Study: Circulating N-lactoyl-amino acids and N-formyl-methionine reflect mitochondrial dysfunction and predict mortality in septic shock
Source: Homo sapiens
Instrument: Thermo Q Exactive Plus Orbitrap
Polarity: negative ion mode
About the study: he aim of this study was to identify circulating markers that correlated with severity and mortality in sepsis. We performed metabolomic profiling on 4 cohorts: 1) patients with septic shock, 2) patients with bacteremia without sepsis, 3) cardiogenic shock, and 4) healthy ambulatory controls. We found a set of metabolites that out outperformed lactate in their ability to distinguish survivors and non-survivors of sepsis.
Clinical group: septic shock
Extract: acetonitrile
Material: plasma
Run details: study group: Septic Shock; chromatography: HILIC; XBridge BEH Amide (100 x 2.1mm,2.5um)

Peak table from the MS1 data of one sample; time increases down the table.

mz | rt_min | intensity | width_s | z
315.136 | 2.55 | 6.4e4 | 14 | -
156.001 | 2.55 | 6.4e4 | 14 | -
136.991 | 2.55 | 6.0e4 | 19 | -
190.051 | 2.55 | 5.7e4 | 13 | -
223.020 | 2.55 | 5.6e4 | 9 | -
207.103 | 2.55 | 5.4e4 | 17 | -
136.017 | 2.55 | 5.2e4 | 10 | -
141.056 | 2.55 | 4.9e4 | 17 | -
301.129 | 2.55 | 4.8e4 | 12 | -
269.140 | 2.55 | 4.7e4 | 8 | -
285.098 | 2.55 | 4.7e4 | 16 | -
314.097 | 2.55 | 4.6e4 | 10 | -
269.103 | 2.55 | 4.3e4 | 14 | -
112.040 | 2.55 | 4.1e4 | 22 | -
185.013 | 2.55 | 4.0e4 | 6 | -
167.108 | 2.55 | 4.0e4 | 17 | -
283.119 | 2.55 | 3.9e4 | 13 | -
271.083 | 2.55 | 3.8e4 | 16 | -
297.171 | 2.55 | 3.8e4 | 22 | -
275.114 | 2.55 | 3.6e4 | 11 | -
299.114 | 2.55 | 3.6e4 | 5 | -
220.887 | 2.55 | 3.6e4 | 53 | -
226.055 | 2.57 | 8.1e5 | 11 | 1
288.620 | 2.57 | 7.9e5 | 9 | 2
202.109 | 2.57 | 7.8e5 | 11 | 1
389.197 | 2.57 | 7.4e5 | 14 | 1
157.051 | 2.57 | 6.6e5 | 14 | 1
214.094 | 2.57 | 5.1e5 | 10 | 2
76.970 | 2.57 | 5.0e5 | 10 | -
172.098 | 2.57 | 4.8e5 | 12 | 1
471.242 | 2.57 | 4.3e5 | 11 | 1
103.015 | 2.57 | 4.1e5 | 8 | -
218.031 | 2.57 | 3.8e5 | 15 | -
196.994 | 2.57 | 3.5e5 | 9 | -
367.140 | 2.57 | 3.4e5 | 14 | 1
206.082 | 2.57 | 3.4e5 | 11 | -
127.999 | 2.57 | 3.3e5 | 14 | -
117.929 | 2.57 | 3.2e5 | 11 | -
209.046 | 2.57 | 3.1e5 | 12 | -
229.081 | 2.57 | 2.9e5 | 10 | 2
176.984 | 2.57 | 2.8e5 | 9 | -
99.007 | 2.57 | 2.7e5 | 10 | -
154.947 | 2.57 | 2.7e5 | 9 | -
199.061 | 2.57 | 2.5e5 | 14 | -
495.026 | 2.57 | 2.5e5 | 17 | 1
95.980 | 2.57 | 2.0e5 | 9 | -
125.061 | 2.57 | 2.0e5 | 12 | -
293.176 | 2.57 | 2.0e5 | 14 | -
169.087 | 2.57 | 2.0e5 | 10 | -
173.958 | 2.57 | 2.0e5 | 9 | -
185.046 | 2.57 | 1.8e5 | 15 | -
213.077 | 2.57 | 1.8e5 | 14 | -
227.093 | 2.57 | 1.8e5 | 11 | -
114.934 | 2.57 | 1.6e5 | 12 | -
265.108 | 2.57 | 1.6e5 | 11 | -
232.979 | 2.57 | 1.5e5 | 8 | -
275.023 | 2.57 | 1.5e5 | 15 | -
473.141 | 2.57 | 1.5e5 | 20 | -
261.613 | 2.57 | 1.4e5 | 11 | -
243.087 | 2.57 | 1.4e5 | 11 | -
96.978 | 2.57 | 1.4e5 | 9 | -
174.955 | 2.57 | 1.3e5 | 8 | -
514.285 | 2.57 | 1.3e5 | 10 | -
389.091 | 2.57 | 1.2e5 | 10 | -
280.987 | 2.57 | 1.1e5 | 9 | -
167.071 | 2.57 | 1.1e5 | 10 | -
254.961 | 2.57 | 1.1e5 | 8 | -
273.098 | 2.57 | 1.0e5 | 13 | -
106.059 | 2.57 | 1.0e5 | 12 | -
246.981 | 2.57 | 9.6e4 | 8 | -
79.957 | 2.57 | 9.4e4 | 11 | -
195.115 | 2.57 | 9.1e4 | 12 | -
200.986 | 2.57 | 9.1e4 | 11 | -
203.129 | 2.57 | 8.6e4 | 16 | -
113.061 | 2.57 | 8.4e4 | 15 | -
285.207 | 2.57 | 8.1e4 | 11 | -
238.078 | 2.57 | 7.9e4 | 12 | -
188.939 | 2.57 | 7.9e4 | 9 | -
232.925 | 2.57 | 7.4e4 | 5 | -
289.617 | 2.57 | 7.4e4 | 11 | -
149.082 | 2.57 | 7.3e4 | 6 | -
221.084 | 2.57 | 7.3e4 | 9 | -
283.192 | 2.57 | 7.1e4 | 12 | -
220.945 | 2.57 | 6.5e4 | 10 | -
503.029 | 2.57 | 6.4e4 | 14 | -
183.066 | 2.57 | 6.3e4 | 16 | -
358.087 | 2.57 | 6.2e4 | 8 | -
336.160 | 2.57 | 6.0e4 | 9 | -
246.075 | 2.57 | 5.9e4 | 11 | -
140.010 | 2.57 | 5.8e4 | 8 | -
383.135 | 2.57 | 5.8e4 | 14 | -
204.913 | 2.57 | 5.6e4 | 9 | -
191.002 | 2.57 | 5.3e4 | 9 | -
120.017 | 2.57 | 5.3e4 | 14 | -
112.999 | 2.57 | 5.2e4 | 10 | -
270.943 | 2.57 | 5.2e4 | 9 | -
313.130 | 2.57 | 5.1e4 | 10 | -
223.061 | 2.57 | 5.0e4 | 20 | -
225.113 | 2.57 | 4.9e4 | 8 | -
144.067 | 2.57 | 4.4e4 | 9 | -
